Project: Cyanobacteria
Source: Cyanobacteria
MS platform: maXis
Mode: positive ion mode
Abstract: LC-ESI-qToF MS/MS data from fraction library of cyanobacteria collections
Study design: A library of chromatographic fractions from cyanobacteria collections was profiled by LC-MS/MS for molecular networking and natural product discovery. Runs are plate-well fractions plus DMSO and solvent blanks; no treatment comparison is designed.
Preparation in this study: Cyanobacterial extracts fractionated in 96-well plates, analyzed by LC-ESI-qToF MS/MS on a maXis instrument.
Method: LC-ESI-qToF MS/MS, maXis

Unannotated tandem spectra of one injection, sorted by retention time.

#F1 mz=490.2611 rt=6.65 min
155.173 70
167.090 60
189.055 62
205.156 52
207.124 63
229.069 52
248.060 66
258.845 58
259.002 62
262.817 59
288.920 100
290.925 67
299.210 63
307.087 73
317.920 52
351.175 74
354.254 81
360.268 52
361.031 62
392.168 66
415.403 56
424.884 55
451.182 64
467.161 59
486.126 55
487.354 90
488.321 62
488.352 62

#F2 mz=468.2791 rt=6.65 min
107.053 8
121.067 15
131.047 10
131.065 6
148.076 16
149.058 9
184.051 12
185.034 11
186.049 13
187.034 5
202.061 8
204.057 9
254.142 6
270.164 6
298.118 8
327.232 7
385.174 14
393.189 6
403.158 8
404.170 6
418.250 6
428.724 6
436.260 100
437.262 22
438.257 18
439.271 16
465.308 8
468.283 20

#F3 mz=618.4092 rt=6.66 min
121.064 50
131.070 69
132.989 63
145.099 55
147.085 66
156.072 54
180.977 76
215.123 47
219.131 62
230.067 57
233.185 66
274.102 58
277.218 100
278.893 47
329.966 50
345.165 66
389.172 55
405.419 47
449.114 59
453.328 58
459.453 93
469.853 55
483.882 53
485.192 54
488.097 58
576.196 59

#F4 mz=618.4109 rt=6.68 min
103.056 11
107.088 13
147.083 14
159.089 14
160.155 10
187.148 12
227.209 11
233.187 11
235.055 11
253.065 14
277.207 13
291.240 13
301.120 13
313.378 12
334.368 12
437.381 16
450.190 10
454.243 10
457.549 10
459.458 11
466.886 10
470.945 14
521.799 11
552.704 10
587.296 13
599.319 12
599.383 10
618.420 100

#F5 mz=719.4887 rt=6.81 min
143.067 23
211.132 20
226.955 42
227.126 19
229.064 20
229.145 22
240.184 21
264.090 23
267.206 20
288.201 21
307.168 27
314.284 23
315.244 23
367.209 21
369.236 22
398.848 22
404.251 24
409.239 21
591.209 20
602.862 22
619.334 21
682.468 21
689.456 20
689.691 20
713.485 20
716.466 28
717.423 20
717.494 100

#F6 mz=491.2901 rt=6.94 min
117.945 50
154.060 50
169.048 61
195.016 46
198.093 43
198.951 46
207.058 42
220.934 50
228.095 39
241.109 51
257.104 100
259.948 39
260.083 42
260.940 40
261.091 42
288.923 42
294.934 56
348.151 47
356.927 47
358.186 43
379.174 71
385.175 44
419.770 40
424.889 42
452.194 54
488.271 38
489.307 44

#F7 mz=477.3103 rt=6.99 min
150.092 51
168.112 51
201.069 63
239.089 46
255.953 63
265.974 54
267.153 47
270.978 51
279.893 53
287.099 74
366.879 49
390.896 44
397.893 70
407.202 44
413.174 100
421.188 52
428.195 42
437.230 43
441.275 52
442.279 69
444.403 68
455.214 73
457.151 52
459.268 56
475.298 42
475.809 44

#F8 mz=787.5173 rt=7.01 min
226.952 21
229.139 11
275.197 10
286.255 12
327.257 10
327.667 11
330.226 10
336.930 12
349.060 10
378.905 13
418.213 10
425.232 14
437.256 10
457.313 12
541.751 10
575.455 10
596.977 10
599.464 11
606.455 10
617.921 11
728.246 10
733.038 11
744.530 11
752.532 10
755.480 17
769.522 18
785.508 17
787.527 100

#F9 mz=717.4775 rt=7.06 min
57.970 45
137.060 42
177.120 45
226.951 43
336.916 50
341.045 41
392.831 51
403.223 43
461.041 44
469.302 51
478.841 41
507.205 47
509.371 43
511.232 42
575.514 50
580.867 43
592.801 42
648.917 48
653.171 42
656.802 51
661.440 50
665.853 50
669.336 49
681.484 47
682.487 42
700.514 51
714.339 58
715.475 100

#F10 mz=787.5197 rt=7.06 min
158.970 75
245.189 57
245.987 48
285.242 48
307.157 51
397.022 47
416.121 49
428.230 46
431.175 58
488.256 57
496.148 52
522.354 63
523.323 46
541.271 48
543.834 46
556.720 52
594.328 51
607.438 56
609.474 48
626.190 54
627.435 53
703.321 61
708.793 46
718.466 62
719.507 51
752.534 47
769.513 66
785.517 100

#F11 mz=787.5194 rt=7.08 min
128.065 6
195.117 12
249.234 10
286.245 7
288.920 7
323.125 6
334.165 6
359.864 8
366.275 6
405.235 6
429.215 6
430.919 6
480.331 6
500.751 6
579.353 6
606.463 6
641.251 7
653.388 12
666.680 7
673.283 6
677.709 6
712.326 6
719.545 6
752.515 6
769.527 9
771.551 7
773.551 6
787.529 100

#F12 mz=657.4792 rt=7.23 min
123.122 71
128.954 75
159.061 69
191.897 66
203.117 72
235.153 57
236.139 75
259.245 75
317.026 71
332.156 65
387.231 69
388.030 59
394.887 62
396.205 62
403.270 59
410.905 78
412.815 76
459.278 78
495.235 68
510.323 63
528.744 60
569.315 60
600.235 79
608.815 69
616.829 69
623.465 100
639.362 74
654.421 60

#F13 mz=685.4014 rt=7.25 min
177.167 55
227.050 51
235.113 56
262.169 54
273.076 65
313.274 55
356.208 50
367.231 58
392.164 49
429.175 75
465.782 59
469.288 52
477.287 49
497.307 100
507.358 93
522.890 58
523.358 97
533.334 49
610.132 54
614.476 58
620.739 51
630.728 56
639.211 58
664.528 50
666.243 55
671.254 65
683.275 61
683.433 87

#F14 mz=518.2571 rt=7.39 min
123.078 8
133.089 6
170.996 6
177.090 10
177.119 10
205.195 6
226.957 6
264.930 6
275.154 6
292.903 6
294.916 6
294.950 7
317.909 7
319.219 6
347.163 7
386.260 7
390.070 7
400.955 6
411.135 7
424.840 6
450.273 8
455.328 7
470.676 9
484.191 7
488.232 6
507.512 8
515.373 13
518.260 100

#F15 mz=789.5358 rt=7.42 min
187.156 3
188.066 3
207.101 3
226.953 3
279.162 2
281.931 3
313.321 3
362.919 2
374.191 3
468.887 3
469.281 4
496.883 3
599.347 3
605.445 4
624.452 3
627.737 3
664.394 3
697.963 3
737.549 3
757.315 3
770.629 3
771.536 5
773.739 3
785.513 4
786.334 3
786.517 7
787.529 54
789.545 100

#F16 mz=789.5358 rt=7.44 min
207.107 2
239.237 3
257.250 2
269.226 2
347.208 2
356.264 3
509.281 2
531.387 2
532.869 3
576.448 2
588.429 3
609.419 4
664.789 2
706.775 3
707.420 3
716.749 3
731.763 3
750.487 2
769.524 4
770.539 5
771.534 5
774.989 2
780.159 2
785.516 3
785.999 3
786.575 3
787.533 33
789.547 100

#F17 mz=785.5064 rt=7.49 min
129.993 12
135.082 10
135.119 10
243.090 9
260.968 10
294.953 10
323.180 9
383.851 11
493.416 11
515.906 11
548.883 11
559.416 10
567.425 10
575.463 10
593.763 9
599.726 10
605.440 11
621.407 10
650.857 12
720.171 9
749.492 13
749.554 11
756.291 9
767.496 12
769.517 13
770.501 17
772.561 12
785.514 100

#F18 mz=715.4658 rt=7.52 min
123.102 9
132.988 7
135.126 10
163.111 10
207.100 8
208.107 9
322.973 7
347.122 10
366.190 7
381.205 8
424.900 9
446.881 7
455.953 6
511.424 7
527.403 6
527.837 7
533.414 8
534.376 8
645.761 6
648.788 8
650.456 7
679.499 6
683.197 7
694.786 11
697.455 12
700.499 8
712.415 11
715.473 100

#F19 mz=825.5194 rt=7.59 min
151.147 7
217.079 6
244.118 5
266.175 5
310.180 5
313.282 7
314.276 5
317.157 6
323.180 6
338.273 5
351.207 10
491.862 5
497.308 10
498.898 5
505.376 6
508.414 5
569.289 12
570.297 7
606.499 6
619.311 5
648.499 6
666.903 5
719.419 5
777.404 6
799.246 6
822.483 5
823.512 10
825.531 100

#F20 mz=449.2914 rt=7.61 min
110.106 63
158.963 60
179.026 43
211.106 48
213.117 66
226.948 55
236.130 51
253.112 43
261.950 49
271.060 63
303.160 48
311.099 48
334.186 45
343.219 44
356.212 45
370.306 46
372.254 43
375.135 72
385.827 49
386.088 46
410.256 58
411.268 49
412.274 54
413.252 45
414.251 48
433.370 45
447.241 94
447.277 100

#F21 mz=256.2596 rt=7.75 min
102.087 2
105.077 4
111.077 3
128.106 4
135.082 3
144.139 4
167.108 4
176.128 4
196.971 3
197.125 4
210.017 4
213.922 4
214.997 3
227.869 3
232.172 4
239.145 3
254.164 4
256.263 100

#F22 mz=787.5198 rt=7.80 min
158.960 2
188.085 3
200.959 3
275.200 3
276.197 3
277.207 3
285.245 3
289.186 3
337.248 3
350.254 3
402.311 3
430.920 5
469.287 3
493.270 3
515.364 3
577.456 3
591.421 3
606.867 2
610.431 3
625.430 3
674.767 2
707.964 2
769.512 3
770.526 3
771.537 3
772.539 4
785.512 5
787.530 100

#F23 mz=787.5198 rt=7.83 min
106.069 21
131.089 21
134.092 21
160.119 23
235.140 22
243.941 27
281.053 26
297.199 21
310.923 21
342.077 21
414.195 21
426.879 28
439.948 23
476.218 28
498.317 27
605.442 22
610.446 21
627.461 31
628.640 21
651.751 22
655.404 21
728.354 23
769.527 32
771.537 52
772.539 27
783.603 23
785.510 100
785.938 22

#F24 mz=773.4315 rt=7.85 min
117.067 18
149.095 15
153.092 22
156.953 16
176.152 15
202.069 16
221.114 15
226.953 36
272.083 20
285.247 39
304.932 17
373.987 16
397.834 15
441.292 17
442.313 16
489.244 18
498.876 17
573.252 15
592.433 17
614.355 15
688.852 16
706.261 20
707.499 18
727.350 18
750.285 18
760.434 15
770.476 15
771.481 100

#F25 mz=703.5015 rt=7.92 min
110.067 2
131.073 3
132.072 3
143.085 2
158.967 2
226.958 5
292.216 3
329.842 2
335.259 2
343.960 3
355.187 2
362.925 2
393.264 2
430.913 3
435.257 2
484.840 2
500.945 4
521.390 3
570.468 2
664.727 2
681.955 2
685.477 2
688.486 2
699.420 2
701.399 6
701.509 4
701.927 2
703.511 100

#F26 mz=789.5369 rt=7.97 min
226.950 11
262.929 6
265.961 6
271.182 6
313.279 6
349.230 5
371.167 5
396.077 7
434.241 6
465.201 6
493.411 6
518.385 6
541.996 6
547.363 6
556.976 6
559.448 7
560.432 6
584.914 6
585.068 6
605.445 6
607.500 9
611.797 5
743.758 5
768.707 7
785.467 5
787.449 8
787.530 83
789.545 100

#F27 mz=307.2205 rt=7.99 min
97.069 6
107.970 4
123.966 6
151.149 5
158.958 5
176.965 6
177.172 8
211.059 5
215.099 7
227.160 5
231.178 6
241.924 5
245.908 6
252.203 6
259.242 3
260.248 5
263.901 5
275.130 6
283.875 5
287.206 8
300.883 5
300.983 5
305.157 61
305.204 5
305.249 7
307.224 100

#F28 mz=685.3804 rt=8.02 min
109.098 43
133.096 49
150.065 41
155.068 52
161.036 36
201.162 44
205.157 39
215.136 59
226.949 52
253.147 36
265.980 69
275.879 49
288.927 46
443.861 47
463.241 39
519.413 45
538.180 37
555.844 38
568.790 39
596.426 35
598.357 40
614.106 36
620.885 38
645.395 40
649.480 38
651.505 45
670.508 43
683.431 100

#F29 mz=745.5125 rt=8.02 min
135.126 8
137.101 7
148.109 8
156.942 7
197.980 7
202.088 6
213.151 7
226.960 14
228.129 7
237.148 6
244.133 7
259.177 8
261.157 6
335.255 7
337.141 6
373.851 8
375.125 7
466.544 6
473.259 7
508.426 8
539.861 6
561.454 7
607.851 6
709.373 8
728.501 7
732.524 7
743.421 7
745.516 100

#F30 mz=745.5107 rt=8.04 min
129.988 7
132.993 6
139.028 5
174.082 6
191.175 6
198.134 6
200.948 7
210.138 5
226.958 8
276.168 6
297.079 5
311.193 5
331.934 6
337.167 6
400.163 5
487.261 6
511.307 6
547.435 9
577.169 6
601.761 6
692.533 5
698.772 6
699.362 6
713.530 11
731.549 9
732.564 9
743.507 26
745.522 100
